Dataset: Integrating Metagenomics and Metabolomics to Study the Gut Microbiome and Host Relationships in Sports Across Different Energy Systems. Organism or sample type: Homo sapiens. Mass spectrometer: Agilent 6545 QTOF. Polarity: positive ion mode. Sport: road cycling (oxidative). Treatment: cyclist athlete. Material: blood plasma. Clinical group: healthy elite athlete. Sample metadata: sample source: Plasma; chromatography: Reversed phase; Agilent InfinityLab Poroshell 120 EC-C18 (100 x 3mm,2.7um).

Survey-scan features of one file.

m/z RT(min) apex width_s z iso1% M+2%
128.951 12.09 1.2e3 23 - - -
796.585 12.09 1.1e3 14 - - -
822.539 12.09 1.1e3 30 - - -
105.034 12.11 3.8e3 15 - - -
417.338 12.11 2.9e3 3 - - -
277.181 12.11 2.6e3 4 - - -
669.204 12.11 1.4e3 10 - - -
93.956 12.12 1.3e3 10 - - -
118.097 12.12 1.3e3 28 - - -
476.375 12.14 4.9e3 4 - - -
433.179 12.14 2.3e3 4 - - -
119.086 12.15 2.5e3 7 - - -
530.325 12.17 3.1e3 3 - - -
414.358 12.17 2.4e3 4 - - -
165.055 12.17 1.3e3 19 - - -
299.162 12.19 5.2e3 5 - - -
421.233 12.19 4.8e3 4 - - -
163.076 12.19 4.2e3 15 1 19 -
365.136 12.19 3.0e3 11 - - -
399.290 12.19 3.0e3 4 - - -
199.073 12.19 1.6e3 5 - - -
159.117 12.19 1.2e3 10 - - -
251.128 12.19 1.1e3 7 - - -
147.118 12.19 1.1e3 7 - - -
253.196 12.20 4.6e3 5 - - -
548.372 12.20 4.3e3 5 1 41 -
467.278 12.20 3.6e3 4 - - -
140.069 12.20 1.3e3 24 - - -
398.365 12.22 1.8e3 7 - - -
394.329 12.22 1.8e3 6 - - -
594.355 12.24 1.7e3 5 - - -
292.228 12.24 1.2e3 6 - - -
532.338 12.25 6.4e3 4 - - -
225.185 12.25 1.5e3 6 - - -
548.311 12.25 1.4e3 8 - - -
224.128 12.27 4.3e3 92 - - -
511.401 12.27 2.0e3 11 - - -
539.246 12.27 1.4e3 7 - - -
117.935 12.29 1.8e3 17 - - -
402.264 12.29 1.2e3 4 - - -
416.374 12.30 2.9e3 6 - - -
84.938 12.30 1.1e3 8 - - -
905.493 12.30 1.1e3 8 1 73 -
219.175 12.32 1.4e3 9 - - -
434.364 12.32 1.3e3 5 - - -
452.374 12.34 7.3e3 4 1 27 -
593.332 12.34 2.2e3 7 - - -
101.949 12.34 1.1e3 13 - - -
385.379 12.35 2.2e3 4 - - -
468.308 12.35 1.9e3 4 - - -
355.285 12.35 1.4e3 5 - - -
706.594 12.35 1.1e3 37 - - -
111.044 12.37 6.9e3 5 - - -
281.173 12.37 6.2e3 5 - - -
358.367 12.37 3.5e3 6 - - -
83.049 12.37 2.8e3 8 - - -
129.055 12.37 2.8e3 5 - - -
458.347 12.37 1.8e3 7 - - -
67.998 12.37 1.2e3 13 - - -
185.118 12.37 1.2e3 8 - - -
338.361 12.37 1.0e3 15 - - -
309.327 12.39 4.9e3 5 1 28 -
464.314 12.39 4.4e3 5 - - -
55.055 12.39 1.3e3 7 - - -
440.411 12.40 1.5e3 7 - - -
324.327 12.40 1.4e3 8 - - -
522.876 12.40 1.3e3 6 - - -
369.385 12.42 4.1e3 8 - - -
530.358 12.42 3.8e3 5 1 40 -
491.849 12.42 1.5e3 5 2 95 -
838.631 12.42 1.1e3 22 - - -
104.107 12.44 4.5e3 6 - - -
443.205 12.44 4.1e3 6 - - -
500.361 12.44 4.1e3 5 2 43 -
324.364 12.44 3.1e3 7 - - -
459.180 12.44 3.0e3 7 - - -
319.285 12.44 3.0e3 6 - - -
149.045 12.44 2.9e3 4 - - -
760.692 12.44 1.1e3 9 - - -
506.360 12.45 5.9e3 6 1 34 -
360.363 12.45 4.1e3 5 - - -
469.836 12.45 2.9e3 6 - - -
421.225 12.45 2.2e3 7 - - -
341.266 12.45 1.5e3 8 - - -
478.347 12.47 5.4e3 4 2 56 -
570.354 12.47 3.7e3 5 - - -
259.112 12.47 1.6e3 5 - - -
447.311 12.48 6.4e3 4 - - -
894.637 12.48 2.4e3 4 - - -
781.587 12.48 1.1e3 19 - - -
447.822 12.50 4.2e3 4 - - -
456.335 12.50 4.0e3 6 2 42 -
425.809 12.52 2.7e3 6 2 68 -
273.185 12.52 2.6e3 5 - - -
123.117 12.52 1.3e3 35 - - -
87.937 12.52 1.3e3 44 - - -
850.611 12.53 3.5e3 6 1 45 -
71.929 12.53 2.1e3 22 - - -
118.097 12.53 1.3e3 13 - - -
417.296 12.53 1.2e3 4 - - -
732.601 12.53 1.1e3 8 - - -
297.082 12.55 5.4e3 7 - - -
207.032 12.55 5.1e3 4 - - -
411.094 12.55 5.1e3 4 - - -
279.232 12.55 2.9e3 8 - - -
209.012 12.55 2.3e3 4 - - -
568.428 12.55 2.2e3 30 - - -
299.062 12.55 1.6e3 4 - - -
226.043 12.55 1.6e3 6 - - -
118.107 12.55 1.1e3 86 - - -
338.361 12.57 1.1e3 6 - - -
585.374 12.58 1.1e3 18 - - -
324.363 12.60 4.3e3 9 1 32 -
399.179 12.60 2.7e3 5 - - -
57.070 12.60 1.4e3 23 - - -
353.268 12.60 1.1e3 7 - - -
55.935 12.60 1.1e3 73 - - -
301.142 12.62 7.3e3 5 1 23 -
111.008 12.62 7.1e3 5 - - -
139.003 12.62 5.7e3 5 - - -
68.997 12.62 2.2e3 5 - - -
209.153 12.62 2.0e3 10 - - -
207.175 12.62 1.1e3 35 - - -
792.591 12.63 7.3e3 5 1 56 -
508.376 12.63 6.8e3 5 1 43 -
836.615 12.63 6.7e3 5 1 47 -
191.143 12.63 6.4e3 6 - - -
306.092 12.63 5.5e3 4 - - -
731.605 12.63 4.0e3 5 - - -
809.648 12.63 3.9e3 5 - - -
706.539 12.63 3.8e3 7 1 36 -
689.560 12.63 3.8e3 5 1 46 -
719.573 12.63 3.5e3 7 - - -
496.376 12.63 3.2e3 6 1 46 -
732.608 12.63 3.1e3 7 1 45 -
701.560 12.63 2.7e3 5 - - -
687.545 12.63 2.6e3 8 1 40 -
798.600 12.63 2.3e3 6 - - -
157.013 12.63 2.1e3 5 - - -
813.682 12.63 2.0e3 6 1 64 -
150.039 12.63 1.9e3 3 - - -
165.091 12.63 1.9e3 8 - - -
730.538 12.63 1.9e3 7 - - -
520.338 12.63 1.9e3 15 - - -
715.576 12.63 1.9e3 6 - - -
820.619 12.63 1.6e3 11 - - -
716.578 12.63 1.4e3 4 - - -
124.999 12.63 1.4e3 4 - - -
819.609 12.63 1.3e3 10 - - -
797.652 12.63 1.3e3 9 - - -
287.149 12.63 1.2e3 7 - - -
99.925 12.63 1.1e3 15 - - -
506.361 12.65 3.8e3 5 - - -
161.096 12.65 1.9e3 5 - - -
114.092 12.65 1.9e3 14 - - -
720.565 12.65 1.8e3 10 - - -
797.589 12.65 1.6e3 36 - - -
221.155 12.65 1.5e3 5 - - -
112.099 12.65 1.3e3 20 - - -
820.585 12.65 1.3e3 15 - - -
747.571 12.65 1.1e3 14 - - -
752.558 12.65 1.1e3 25 - - -
360.363 12.67 5.3e3 8 - - -
355.285 12.67 4.0e3 5 - - -
395.278 12.67 3.4e3 4 - - -
380.338 12.67 3.2e3 5 - - -
460.294 12.67 2.4e3 4 - - -
281.248 12.67 2.1e3 7 - - -
288.253 12.67 1.6e3 15 - - -
107.086 12.67 1.5e3 29 - - -
277.216 12.67 1.5e3 13 - - -
591.317 12.67 1.4e3 4 - - -
363.312 12.68 7.2e3 6 1 27 -
487.232 12.68 4.6e3 5 1 31 -
385.293 12.68 4.0e3 7 - - -
465.250 12.68 4.0e3 5 - - -
503.206 12.68 3.0e3 5 - - -
119.087 12.68 2.5e3 31 - - -
301.217 12.68 1.6e3 4 - - -
401.267 12.68 1.5e3 4 - - -
95.086 12.68 1.4e3 17 - - -
315.196 12.68 1.2e3 6 - - -
613.450 12.70 2.0e3 5 - - -
546.375 12.70 1.8e3 7 - - -
858.496 12.70 1.1e3 16 - - -
372.349 12.72 1.6e3 7 - - -
524.366 12.73 4.6e3 8 2 44 -
540.427 12.73 2.1e3 5 - - -
569.427 12.73 1.9e3 6 - - -
515.847 12.73 1.5e3 7 - - -
502.349 12.75 3.9e3 11 2 57 -
493.835 12.75 1.4e3 8 2 93 -
885.502 12.75 1.2e3 40 - - -
860.500 12.75 1.1e3 22 - - -
525.401 12.77 4.0e3 4 - - -
471.823 12.78 2.2e3 10 2 79 -
71.086 12.78 1.4e3 14 - - -
339.196 12.80 6.8e3 7 1 21 -
480.336 12.80 4.7e3 8 2 48 -
481.374 12.80 4.0e3 6 - - -
